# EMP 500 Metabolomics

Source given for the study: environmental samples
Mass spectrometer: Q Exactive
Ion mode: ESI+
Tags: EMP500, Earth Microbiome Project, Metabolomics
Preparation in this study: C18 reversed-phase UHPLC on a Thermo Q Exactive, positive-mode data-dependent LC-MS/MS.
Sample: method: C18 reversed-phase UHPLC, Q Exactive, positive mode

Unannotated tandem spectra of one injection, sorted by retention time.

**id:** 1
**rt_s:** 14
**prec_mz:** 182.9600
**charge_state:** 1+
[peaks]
58.9538 ... 11
84.9598 ... 55
99.9798 ... 11
100.0244 ... 18
102.9703 ... 13
113.9637 ... 13
117.9906 ... 100
118.9917 ... 20
119.9877 ... 33
136.0011 ... 93
136.9842 ... 9
137.0023 ... 23
137.9983 ... 26
138.9866 ... 7
141.0065 ... 8
142.9188 ... 7
145.9893 ... 16
147.9916 ... 40
148.9901 ... 9
149.0082 ... 11
156.9363 ... 7
156.9970 ... 50
157.9956 ... 17
159.0175 ... 9
159.9692 ... 6
160.9289 ... 17
164.9207 ... 25
165.9416 ... 7
END

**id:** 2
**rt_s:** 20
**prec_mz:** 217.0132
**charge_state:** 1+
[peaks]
56.9653 ... 13
82.0138 ... 5
84.9598 ... 37
97.9914 ... 5
100.0244 ... 29
102.9703 ... 8
106.9965 ... 9
110.0095 ... 5
114.0400 ... 7
116.0020 ... 11
118.0349 ... 6
132.9644 ... 12
140.9703 ... 5
141.9696 ... 19
149.9585 ... 7
155.9800 ... 7
163.9864 ... 100
164.9863 ... 16
170.9806 ... 6
181.9969 ... 71
182.9981 ... 5
186.9583 ... 12
188.9914 ... 8
193.9969 ... 93
194.9247 ... 7
194.9976 ... 6
212.0075 ... 89
213.0086 ... 5
END

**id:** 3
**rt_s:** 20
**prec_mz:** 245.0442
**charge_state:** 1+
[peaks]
56.9653 ... 16
74.9757 ... 3
82.0139 ... 10
84.9598 ... 10
97.9914 ... 15
100.0244 ... 49
106.9967 ... 6
116.0020 ... 18
118.0350 ... 16
133.0172 ... 3
141.9696 ... 3
151.0280 ... 3
163.9692 ... 3
172.9429 ... 4
172.9749 ... 3
179.9813 ... 100
180.9824 ... 8
186.9586 ... 13
197.9919 ... 99
198.9591 ... 3
198.9933 ... 7
202.9970 ... 5
204.9694 ... 11
221.0080 ... 3
222.0286 ... 3
226.9902 ... 3
240.0388 ... 3
240.9103 ... 3
END

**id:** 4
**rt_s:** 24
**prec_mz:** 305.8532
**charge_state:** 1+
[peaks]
56.9653 ... 69
74.9756 ... 16
92.9860 ... 6
96.9573 ... 2
97.9914 ... 100
100.0243 ... 4
116.0020 ... 86
134.0127 ... 8
172.9430 ... 9
179.9644 ... 5
190.9533 ... 10
195.9587 ... 4
213.9701 ... 3
220.8925 ... 3
238.9023 ... 2
243.9074 ... 7
261.9177 ... 3
END

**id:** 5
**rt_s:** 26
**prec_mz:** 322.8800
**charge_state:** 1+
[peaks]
56.9653 ... 32
74.9756 ... 14
92.9861 ... 4
97.9914 ... 100
116.0020 ... 77
134.0125 ... 8
172.9425 ... 6
179.9640 ... 10
190.9532 ... 5
197.9746 ... 3
220.8921 ... 3
225.8976 ... 3
243.9079 ... 28
261.9183 ... 13
END

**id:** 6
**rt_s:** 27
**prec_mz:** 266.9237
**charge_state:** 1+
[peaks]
56.9653 ... 67
74.9756 ... 12
89.0598 ... 3
92.9859 ... 6
97.9915 ... 100
116.0020 ... 79
134.0123 ... 5
168.9061 ... 5
END

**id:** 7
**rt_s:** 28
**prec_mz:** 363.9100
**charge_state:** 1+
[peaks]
56.9653 ... 23
57.0704 ... 5
74.9756 ... 11
97.9914 ... 100
113.9636 ... 2
116.0020 ... 59
134.0125 ... 3
149.0239 ... 3
179.9642 ... 12
189.0075 ... 21
195.9409 ... 4
195.9583 ... 4
197.9745 ... 3
207.0179 ... 11
213.9700 ... 3
243.9080 ... 45
261.9189 ... 23
286.9745 ... 3
317.8725 ... 3
323.8645 ... 17
END

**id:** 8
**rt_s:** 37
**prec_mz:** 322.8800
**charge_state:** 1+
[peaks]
56.9653 ... 35
74.9756 ... 14
92.9859 ... 3
97.9914 ... 100
116.0020 ... 62
134.0123 ... 8
172.9427 ... 6
179.9635 ... 7
190.9532 ... 2
243.9081 ... 25
261.9178 ... 14
END

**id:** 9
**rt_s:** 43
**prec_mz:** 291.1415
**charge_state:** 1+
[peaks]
56.9654 ... 6
81.9663 ... 3
97.9911 ... 4
116.0023 ... 3
136.9217 ... 3
154.9325 ... 12
172.9433 ... 50
188.9201 ... 11
190.9534 ... 41
195.9590 ... 58
206.9311 ... 14
211.9360 ... 6
213.9695 ... 35
229.9468 ... 6
291.1411 ... 100
END

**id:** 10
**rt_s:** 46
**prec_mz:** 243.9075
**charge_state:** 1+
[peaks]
54.0707 ... 4
56.9654 ... 29
74.9312 ... 5
97.9915 ... 40
100.9395 ... 4
102.0915 ... 23
116.0019 ... 28
123.1171 ... 10
134.9527 ... 5
185.0122 ... 9
190.9536 ... 5
203.0228 ... 100
221.0339 ... 55
END

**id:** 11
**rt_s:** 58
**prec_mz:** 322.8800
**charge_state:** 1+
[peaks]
56.9653 ... 31
74.9757 ... 10
97.9915 ... 100
116.0020 ... 71
127.9963 ... 3
134.0123 ... 7
172.9439 ... 4
179.9646 ... 6
190.9532 ... 3
209.0676 ... 3
243.9076 ... 26
247.8654 ... 3
261.9179 ... 5
277.0947 ... 9
295.9078 ... 3
314.6846 ... 4
END

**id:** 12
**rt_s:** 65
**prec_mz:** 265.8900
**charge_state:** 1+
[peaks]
53.9503 ... 2
56.9655 ... 3
62.9902 ... 2
75.0532 ... 2
84.9601 ... 4
97.9915 ... 12
116.0020 ... 12
133.0683 ... 100
134.0716 ... 4
136.0738 ... 3
160.9779 ... 3
168.9059 ... 11
180.0637 ... 3
224.8963 ... 4
238.8233 ... 3
242.9074 ... 11
248.1289 ... 5
256.8740 ... 3
END

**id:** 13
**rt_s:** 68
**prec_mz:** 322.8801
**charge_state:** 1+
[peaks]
56.9653 ... 40
74.9757 ... 17
92.9860 ... 4
97.9915 ... 100
116.0021 ... 79
134.0131 ... 5
172.9428 ... 7
179.9639 ... 6
185.8798 ... 4
241.1660 ... 5
243.9081 ... 26
244.7648 ... 4
261.9183 ... 7
END

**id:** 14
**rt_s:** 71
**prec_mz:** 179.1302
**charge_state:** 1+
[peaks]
58.0657 ... 3
62.9904 ... 5
71.0858 ... 3
73.0288 ... 9
91.0543 ... 3
119.0494 ... 8
133.0684 ... 100
134.0717 ... 15
135.0641 ... 5
179.1267 ... 18
END

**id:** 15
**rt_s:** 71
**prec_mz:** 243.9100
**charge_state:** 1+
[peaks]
52.9959 ... 18
56.9652 ... 23
59.9929 ... 15
74.9312 ... 31
97.9913 ... 43
116.0023 ... 19
203.0231 ... 74
220.8525 ... 42
221.0334 ... 76
226.0865 ... 100
238.8634 ... 85
END

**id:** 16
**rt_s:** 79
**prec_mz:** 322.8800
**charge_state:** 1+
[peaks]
52.0824 ... 4
56.9653 ... 42
74.9756 ... 18
74.9959 ... 4
97.9915 ... 100
116.0023 ... 73
134.0127 ... 6
243.9082 ... 9
261.9192 ... 6
296.1732 ... 5
END

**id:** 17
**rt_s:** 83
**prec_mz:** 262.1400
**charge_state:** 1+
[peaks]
74.9313 ... 22
84.9600 ... 60
88.0192 ... 13
103.1087 ... 13
121.9616 ... 12
133.1012 ... 18
195.1768 ... 15
216.1376 ... 13
217.0905 ... 100
END

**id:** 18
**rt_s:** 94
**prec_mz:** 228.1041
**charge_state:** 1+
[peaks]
88.0757 ... 4
133.1012 ... 4
163.9404 ... 4
165.0374 ... 3
166.0450 ... 8
183.0476 ... 100
183.0825 ... 3
184.0508 ... 6
210.0916 ... 35
211.0974 ... 3
213.0791 ... 7
228.1006 ... 78
END

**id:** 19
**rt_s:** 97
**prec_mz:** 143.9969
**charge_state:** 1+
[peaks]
56.9653 ... 4
79.0181 ... 8
84.9599 ... 100
88.0232 ... 4
97.0078 ... 2
102.9704 ... 24
120.9809 ... 10
122.0194 ... 22
END

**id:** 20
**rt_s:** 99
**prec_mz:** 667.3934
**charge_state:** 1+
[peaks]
62.0606 ... 5
81.0701 ... 2
84.0809 ... 2
102.0914 ... 91
103.0949 ... 2
115.0390 ... 3
123.1170 ... 19
128.1071 ... 3
316.2119 ... 100
317.2151 ... 8
END

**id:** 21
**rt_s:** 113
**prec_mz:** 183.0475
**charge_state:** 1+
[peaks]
56.9428 ... 2
72.0810 ... 6
72.9374 ... 8
90.9478 ... 5
95.0857 ... 2
99.0443 ... 3
113.9638 ... 69
121.0650 ... 4
122.0602 ... 2
123.0806 ... 3
131.9744 ... 30
141.9587 ... 13
150.0137 ... 2
159.9694 ... 16
164.1072 ... 6
165.0377 ... 4
165.0915 ... 3
166.0449 ... 53
167.0487 ... 2
183.0477 ... 100
END

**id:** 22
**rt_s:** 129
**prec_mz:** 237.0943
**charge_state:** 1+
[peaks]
77.0058 ... 9
106.0651 ... 2
133.0652 ... 5
145.0650 ... 11
146.0728 ... 4
147.0807 ... 9
157.1016 ... 2
159.0804 ... 7
161.0964 ... 27
175.1121 ... 11
185.0959 ... 2
187.1121 ... 32
188.1153 ... 3
190.1224 ... 3
190.1587 ... 2
195.0479 ... 3
197.0640 ... 3
201.0724 ... 1
202.0815 ... 5
213.9227 ... 2
218.1200 ... 6
218.1542 ... 19
219.0842 ... 17
219.1200 ... 2
219.1577 ... 6
220.0917 ... 5
220.1331 ... 5
237.0943 ... 100
END

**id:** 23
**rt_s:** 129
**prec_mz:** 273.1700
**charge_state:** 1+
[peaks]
240.1024 ... 1
254.1187 ... 1
255.1497 ... 1
273.1670 ... 100
END

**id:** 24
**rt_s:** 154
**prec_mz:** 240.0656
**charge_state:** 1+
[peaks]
89.0600 ... 2
107.0492 ... 12
108.0446 ... 19
109.0479 ... 13
121.0650 ... 8
133.0650 ... 6
145.0650 ... 3
145.1015 ... 3
147.0806 ... 9
149.0419 ... 4
151.0214 ... 3
159.0806 ... 2
162.0501 ... 4
165.0376 ... 2
177.0736 ... 10
177.1280 ... 3
187.1121 ... 3
189.1280 ... 10
193.1416 ... 7
194.1547 ... 9
195.0840 ... 66
196.0748 ... 6
203.1260 ... 5
204.1380 ... 2
221.1370 ... 42
222.0559 ... 3
222.1505 ... 38
240.0659 ... 100
END

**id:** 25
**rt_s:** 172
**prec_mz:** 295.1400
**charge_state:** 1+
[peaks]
99.0441 ... 12
118.0865 ... 7
121.0652 ... 4
149.0419 ... 7
157.0498 ... 3
161.0418 ... 6
163.0579 ... 43
175.0579 ... 100
176.0607 ... 5
177.0737 ... 10
189.0735 ... 12
191.0888 ... 7
199.1490 ... 3
203.0895 ... 2
217.0699 ... 16
217.1048 ... 45
218.1079 ... 3
227.1425 ... 3
231.1208 ... 5
249.1303 ... 13
251.1100 ... 10
254.0811 ... 5
259.1138 ... 9
273.1003 ... 6
277.1252 ... 71
278.1262 ... 5
291.1118 ... 3
295.1377 ... 97
END

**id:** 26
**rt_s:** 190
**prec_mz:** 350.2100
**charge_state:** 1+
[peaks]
59.0610 ... 3
80.9482 ... 7
95.0855 ... 3
107.0497 ... 2
133.0648 ... 9
147.0811 ... 13
159.0811 ... 2
171.0812 ... 3
173.0966 ... 3
199.1129 ... 2
239.0956 ... 3
251.0972 ... 2
255.1739 ... 6
269.1060 ... 25
287.1164 ... 84
304.1410 ... 6
305.1265 ... 74
305.1573 ... 100
306.1598 ... 12
310.1321 ... 3
332.1300 ... 3
332.1671 ... 2
350.2129 ... 63
END

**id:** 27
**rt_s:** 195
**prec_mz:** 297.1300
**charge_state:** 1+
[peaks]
69.0339 ... 3
74.0967 ... 2
81.0339 ... 3
83.0493 ... 3
105.0700 ... 2
107.0854 ... 3
111.0440 ... 3
133.0650 ... 100
134.0687 ... 4
151.0757 ... 3
297.1331 ... 5
END

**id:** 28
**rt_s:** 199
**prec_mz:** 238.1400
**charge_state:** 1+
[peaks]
109.0649 ... 3
119.0858 ... 2
136.1121 ... 4
137.0963 ... 4
178.1229 ... 100
179.1266 ... 5
END

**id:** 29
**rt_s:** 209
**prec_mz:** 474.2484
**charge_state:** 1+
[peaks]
69.0340 ... 20
80.9481 ... 2
81.0336 ... 2
83.0495 ... 5
91.0393 ... 2
119.0857 ... 100
120.0894 ... 2
123.1170 ... 6
129.0546 ... 11
133.0648 ... 22
135.0807 ... 8
147.0656 ... 21
149.0601 ... 9
230.2476 ... 6
429.1967 ... 5
END

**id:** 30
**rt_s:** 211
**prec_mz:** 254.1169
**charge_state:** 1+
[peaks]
57.0705 ... 1
80.9481 ... 1
81.0701 ... 1
83.0856 ... 1
87.0442 ... 1
95.0858 ... 1
107.0492 ... 1
107.0856 ... 1
109.1015 ... 2
119.0855 ... 1
121.0651 ... 1
121.1012 ... 1
162.0914 ... 1
176.1073 ... 1
195.1382 ... 2
203.1799 ... 2
211.0755 ... 1
212.0696 ... 2
212.1078 ... 1
213.0919 ... 1
224.0842 ... 1
225.0930 ... 1
227.1065 ... 1
238.0996 ... 2
239.1063 ... 1
254.1181 ... 100
END

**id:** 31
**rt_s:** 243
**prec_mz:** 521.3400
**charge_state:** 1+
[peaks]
55.9979 ... 3
62.0230 ... 3
68.0426 ... 3
80.9479 ... 7
83.9902 ... 3
102.0915 ... 97
123.1172 ... 7
192.1143 ... 3
233.1889 ... 4
301.3414 ... 4
302.1960 ... 13
308.0510 ... 4
374.8253 ... 4
388.8273 ... 4
485.3590 ... 100
486.3598 ... 8
END

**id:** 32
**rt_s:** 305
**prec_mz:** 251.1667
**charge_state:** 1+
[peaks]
54.9729 ... 3
80.9481 ... 36
81.0701 ... 4
82.9451 ... 19
204.7618 ... 4
208.1106 ... 4
210.1278 ... 7
222.1276 ... 33
232.8819 ... 4
233.0082 ... 4
236.1436 ... 92
237.1464 ... 6
243.2836 ... 5
251.1671 ... 100
END

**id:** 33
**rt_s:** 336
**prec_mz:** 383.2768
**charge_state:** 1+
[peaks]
68.9713 ... 2
80.9480 ... 46
82.9452 ... 3
208.7980 ... 2
324.6909 ... 3
336.8946 ... 9
383.2773 ... 100
END

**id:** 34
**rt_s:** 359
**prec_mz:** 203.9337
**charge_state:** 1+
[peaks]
121.0162 ... 6
126.0552 ... 4
138.0551 ... 5
139.0268 ... 12
162.0429 ... 100
162.1029 ... 5
162.9076 ... 25
186.1030 ... 4
END

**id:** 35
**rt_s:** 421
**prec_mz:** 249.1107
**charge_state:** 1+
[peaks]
58.9624 ... 3
59.0496 ... 2
60.0574 ... 3
80.9480 ... 13
98.1053 ... 3
124.0872 ... 30
139.0270 ... 4
157.8581 ... 3
162.0430 ... 100
166.0979 ... 12
190.0979 ... 7
207.1247 ... 17
208.1081 ... 8
END

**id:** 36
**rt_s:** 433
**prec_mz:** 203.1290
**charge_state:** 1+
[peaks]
90.9769 ... 7
99.9212 ... 4
121.0165 ... 8
138.0551 ... 6
139.0265 ... 18
144.0570 ... 5
161.0823 ... 4
162.0430 ... 100
162.1031 ... 18
186.1032 ... 10
203.1294 ... 53
END

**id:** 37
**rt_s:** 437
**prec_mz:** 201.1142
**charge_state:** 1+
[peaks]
64.0691 ... 6
80.8757 ... 7
80.9481 ... 12
82.9453 ... 30
98.0601 ... 7
128.1432 ... 29
201.1154 ... 100
END

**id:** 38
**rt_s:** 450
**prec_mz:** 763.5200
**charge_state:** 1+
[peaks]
59.0609 ... 40
60.0449 ... 12
101.0711 ... 100
END

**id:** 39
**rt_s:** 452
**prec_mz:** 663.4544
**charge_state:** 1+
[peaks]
57.0706 ... 15
80.9481 ... 9
255.7416 ... 6
319.2516 ... 7
327.0784 ... 24
328.7692 ... 8
383.1403 ... 44
439.2052 ... 65
495.2665 ... 100
551.3298 ... 37
607.3931 ... 31
END

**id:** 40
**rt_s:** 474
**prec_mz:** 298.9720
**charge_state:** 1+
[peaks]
64.9778 ... 6
68.9990 ... 4
80.9482 ... 25
82.9452 ... 17
87.9772 ... 6
90.9767 ... 42
124.0936 ... 4
135.0037 ... 5
162.9982 ... 100
184.8892 ... 23
204.1512 ... 4
END

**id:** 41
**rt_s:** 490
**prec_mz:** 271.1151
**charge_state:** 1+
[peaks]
64.9780 ... 3
124.0868 ... 3
131.8678 ... 2
148.0876 ... 4
223.7688 ... 3
230.1406 ... 39
231.1241 ... 6
271.1150 ... 100
END

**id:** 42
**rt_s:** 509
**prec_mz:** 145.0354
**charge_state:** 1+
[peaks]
56.9653 ... 4
62.9295 ... 5
84.9599 ... 100
85.9632 ... 3
97.0077 ... 3
102.9704 ... 25
103.9557 ... 3
118.9676 ... 2
120.9809 ... 10
121.9663 ... 30
122.0194 ... 44
END

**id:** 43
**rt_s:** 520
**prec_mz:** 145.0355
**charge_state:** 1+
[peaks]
56.9654 ... 4
62.9296 ... 2
84.9599 ... 100
85.9633 ... 3
97.0078 ... 5
99.0442 ... 6
102.9704 ... 24
116.9721 ... 3
118.9675 ... 4
120.9810 ... 11
121.9664 ... 15
122.0194 ... 61
END

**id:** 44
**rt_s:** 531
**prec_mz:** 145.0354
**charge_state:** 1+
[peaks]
56.9653 ... 3
71.0495 ... 3
84.9599 ... 100
85.9632 ... 3
97.0076 ... 3
99.0442 ... 11
102.9704 ... 25
116.9723 ... 2
118.9675 ... 3
120.9810 ... 11
121.9664 ... 7
122.0194 ... 43
127.0393 ... 3
END

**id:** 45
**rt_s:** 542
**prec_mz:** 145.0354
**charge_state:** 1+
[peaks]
56.9653 ... 3
71.0495 ... 3
84.9599 ... 100
85.9633 ... 3
97.0077 ... 3
99.0442 ... 10
102.9704 ... 25
120.9810 ... 12
121.9663 ... 5
122.0194 ... 46
127.0392 ... 3
END

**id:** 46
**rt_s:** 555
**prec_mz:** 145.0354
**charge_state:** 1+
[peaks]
56.9653 ... 4
71.0495 ... 3
84.9599 ... 100
85.9632 ... 3
97.0077 ... 4
99.0442 ... 9
100.1123 ... 2
102.9704 ... 25
120.9810 ... 11
121.9664 ... 6
122.0194 ... 51
127.0391 ... 3
END

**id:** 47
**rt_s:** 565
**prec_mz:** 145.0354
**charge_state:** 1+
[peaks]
56.9653 ... 3
71.0495 ... 2
84.9599 ... 100
85.0287 ... 2
85.9632 ... 3
97.0078 ... 5
99.0441 ... 8
102.9704 ... 24
120.9810 ... 11
121.9663 ... 4
122.0194 ... 60
127.0390 ... 2
END
